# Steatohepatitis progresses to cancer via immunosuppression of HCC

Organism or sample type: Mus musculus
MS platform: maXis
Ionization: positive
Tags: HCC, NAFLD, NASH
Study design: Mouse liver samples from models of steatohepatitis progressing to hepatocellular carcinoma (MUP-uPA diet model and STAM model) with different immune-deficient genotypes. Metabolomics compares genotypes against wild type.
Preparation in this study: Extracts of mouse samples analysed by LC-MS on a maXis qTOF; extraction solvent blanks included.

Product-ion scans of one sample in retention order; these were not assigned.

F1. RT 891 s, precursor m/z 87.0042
DOMINANT (over 50%):
84.016, 87.005
MAJOR (20 to 50%):
80.013, 84.959

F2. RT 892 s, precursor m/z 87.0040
DOMINANT (over 50%):
84.014
MINOR (5 to 20%):
77.000, 87.004

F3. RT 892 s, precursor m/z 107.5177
DOMINANT (over 50%):
93.021
MAJOR (20 to 50%):
86.006, 95.010
MINOR (5 to 20%):
75.012, 84.014, 85.987, 86.026, 86.987, 96.008, 105.014, 105.028, 106.005

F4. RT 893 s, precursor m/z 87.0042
DOMINANT (over 50%):
75.009, 80.011, 84.016, 87.004
MAJOR (20 to 50%):
74.940, 77.002
MINOR (5 to 20%):
74.973, 77.993

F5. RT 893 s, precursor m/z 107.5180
DOMINANT (over 50%):
86.007, 93.021
MAJOR (20 to 50%):
84.017, 95.010
MINOR (5 to 20%):
77.998, 78.016, 87.005, 92.995, 97.009, 97.955, 102.024, 105.938

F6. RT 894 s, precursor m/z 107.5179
DOMINANT (over 50%):
86.006, 93.021
MAJOR (20 to 50%):
95.012
MINOR (5 to 20%):
75.008, 84.014, 87.003, 90.925, 97.081, 99.014, 104.020, 105.029

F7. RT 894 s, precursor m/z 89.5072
DOMINANT (over 50%):
87.004
MINOR (5 to 20%):
77.998, 86.006
TRACE (up to 5%):
88.005

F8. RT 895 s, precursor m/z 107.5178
DOMINANT (over 50%):
93.020
MAJOR (20 to 50%):
86.006, 95.014
MINOR (5 to 20%):
84.015, 96.016, 97.956, 102.023, 105.029
TRACE (up to 5%):
75.009, 82.981, 90.945, 98.010

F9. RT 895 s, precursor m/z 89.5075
DOMINANT (over 50%):
87.004
MINOR (5 to 20%):
77.998, 86.007

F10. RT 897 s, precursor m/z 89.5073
DOMINANT (over 50%):
87.004
MINOR (5 to 20%):
77.996, 86.007
TRACE (up to 5%):
88.006

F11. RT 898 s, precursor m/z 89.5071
DOMINANT (over 50%):
87.005
MINOR (5 to 20%):
77.998, 86.010
TRACE (up to 5%):
81.940, 82.995

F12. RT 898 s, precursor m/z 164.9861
DOMINANT (over 50%):
84.960
MAJOR (20 to 50%):
102.969, 164.987
MINOR (5 to 20%):
83.062, 84.929, 97.992, 100.946, 113.959, 116.954, 116.985, 120.082, 120.962, 125.088, 125.984, 126.033, 126.981, 130.005, 132.995, 135.012, 138.993, 140.032, 140.953, 142.967, 145.053, 149.074, 153.016, 159.010, 162.009

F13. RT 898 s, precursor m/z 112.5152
DOMINANT (over 50%):
88.005, 90.947, 97.010, 99.014, 106.017
MAJOR (20 to 50%):
87.004, 96.011, 98.007, 100.943
MINOR (5 to 20%):
88.954, 89.002, 90.011, 93.021, 97.969, 99.948, 100.035, 107.015, 108.957, 109.019

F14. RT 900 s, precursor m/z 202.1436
DOMINANT (over 50%):
158.964, 177.958, 195.969
MAJOR (20 to 50%):
114.970, 118.945, 131.974, 135.949, 136.953, 159.947, 159.970, 176.972, 177.982
MINOR (5 to 20%):
98.980, 128.950, 142.966, 142.985, 149.012, 153.956, 163.024, 169.110, 179.926, 180.127, 188.125, 192.006, 193.134, 194.995, 198.133, 200.005
